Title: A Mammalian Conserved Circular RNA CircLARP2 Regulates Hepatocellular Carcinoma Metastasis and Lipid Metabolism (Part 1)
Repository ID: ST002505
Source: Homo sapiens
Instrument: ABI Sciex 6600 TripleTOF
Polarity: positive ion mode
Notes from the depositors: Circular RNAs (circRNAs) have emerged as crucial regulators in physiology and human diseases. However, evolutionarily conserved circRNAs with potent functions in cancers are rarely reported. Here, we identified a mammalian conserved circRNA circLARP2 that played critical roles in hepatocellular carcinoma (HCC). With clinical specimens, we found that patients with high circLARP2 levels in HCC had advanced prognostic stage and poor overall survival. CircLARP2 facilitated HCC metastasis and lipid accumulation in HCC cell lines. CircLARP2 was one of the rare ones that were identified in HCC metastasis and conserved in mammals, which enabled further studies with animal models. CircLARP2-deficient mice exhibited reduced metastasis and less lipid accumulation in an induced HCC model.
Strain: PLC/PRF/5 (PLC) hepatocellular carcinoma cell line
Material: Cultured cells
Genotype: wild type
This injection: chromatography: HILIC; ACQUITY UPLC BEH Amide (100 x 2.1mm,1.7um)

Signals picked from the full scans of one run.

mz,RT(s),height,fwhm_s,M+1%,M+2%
1588.1310,546,5.5e6,9,99,64
908.6132,546,5.3e6,7,68,-
676.4909,546,3.1e6,3,-,-
1531.1143,546,3.1e6,4,94,-
1524.1014,546,1.7e6,5,141,-
1570.1190,546,1.4e7,4,102,41
1562.1141,546,8.3e6,5,115,67
1576.1285,546,2.8e6,6,-,-
1638.1452,547,1.5e7,5,113,58
1467.1222,547,1.0e7,6,96,49
1577.1324,547,4.9e6,3,-,-
1447.1170,547,4.6e6,5,70,-
904.5904,547,4.4e6,9,-,-
1486.1333,547,3.5e6,10,-,-
1434.1027,547,3.3e6,9,-,-
887.5593,547,3.2e6,9,67,-
1520.0981,547,2.1e6,4,-,-
1459.1182,548,8.4e6,5,87,38
802.5723,548,7.5e6,6,-,-
688.5265,548,6.8e6,8,-,-
1428.1208,548,5.6e6,7,111,-
741.5268,548,4.6e6,10,-,-
786.5358,548,2.3e6,5,-,-
666.4800,549,2.4e6,8,-,-
1512.0947,550,1.9e7,6,99,-
226.1197,550,5.1e6,8,-,-
1664.1584,550,4.4e6,9,-,-
1485.1295,550,4.1e6,10,-,-
685.5629,551,1.7e7,8,48,-
676.5261,551,8.0e6,7,48,-
740.5206,551,5.4e6,11,-,-
1471.0896,551,5.2e6,5,-,-
778.5717,552,1.6e7,8,65,-
752.5564,552,4.3e6,9,-,-
721.5841,552,4.6e6,9,-,-
1463.0814,552,3.3e6,7,-,-
744.4920,552,2.8e6,6,-,-
269.2105,552,1.6e6,6,-,-
863.6266,553,1.4e7,8,-,-
502.4971,553,3.6e6,7,-,-
522.5153,553,2.6e6,6,-,-
561.4867,553,2.1e6,5,-,-
369.3507,554,1.1e7,4,-,-
264.2680,554,7.3e6,9,-,-
1488.0955,555,1.2e7,6,86,48
854.5669,555,7.3e6,8,70,-
1496.0992,555,6.4e6,7,107,-
884.6058,555,5.9e6,5,-,-
1450.0806,555,4.7e6,6,-,-
702.5061,555,3.8e6,7,-,-
1462.0786,555,2.7e6,7,-,-
394.3463,555,1.5e6,7,-,-
844.6118,557,1.8e7,7,47,15
1564.1276,557,1.6e7,5,77,52
804.5866,557,1.1e7,6,46,-
584.5605,557,7.4e6,5,44,-
864.6292,557,4.2e6,7,-,-
615.5324,557,4.1e6,8,-,-
715.5452,557,3.2e6,8,-,-
383.3300,557,1.9e6,5,-,-
1435.1202,558,1.8e7,7,79,35
702.5407,558,1.1e7,6,-,-
1569.0889,558,5.3e6,4,46,-
752.5197,558,5.1e6,6,-,-
742.5709,558,4.8e6,8,46,-
1476.0946,558,4.7e6,8,74,-
1502.1147,558,3.7e6,8,-,-
1472.0960,558,3.0e6,5,-,-
740.5570,558,9.4e6,8,40,-
698.5545,558,6.3e6,6,-,-
690.5394,558,5.9e6,8,-,-
752.5573,558,4.3e6,5,-,-
863.5602,559,8.5e6,10,49,-
880.5876,559,8.1e6,9,62,-
1595.1072,559,3.3e6,6,-,-
1498.1213,560,7.6e6,6,80,48
1503.1172,560,3.4e6,4,-,-
1486.0794,560,2.6e6,6,137,-
1461.1329,561,4.4e6,8,92,-
1619.1088,563,2.0e7,6,103,54
932.6190,563,5.1e6,7,74,-
1525.1354,563,3.3e6,5,-,-
1496.0666,564,1.2e7,7,107,-
653.5491,564,8.3e6,6,-,-
217.8859,564,3.6e6,8,-,-
906.5942,565,7.4e6,7,-,-
341.3041,565,6.5e6,7,-,-
858.5963,565,3.2e6,6,-,-
703.5422,565,3.0e6,8,-,-
641.5476,565,2.3e6,4,-,-
492.4764,566,1.3e7,5,31,-
1498.0755,566,5.0e6,5,-,-
654.5528,566,4.9e6,5,-,-
804.5504,566,3.7e6,5,-,-
1645.1241,567,3.0e6,6,-,-
1522.0830,568,1.7e7,5,77,-
1590.1443,568,5.3e6,5,96,-
217.8821,568,3.1e6,16,-,-
1462.1210,568,2.6e6,5,-,-
1572.0984,568,2.4e6,5,-,-
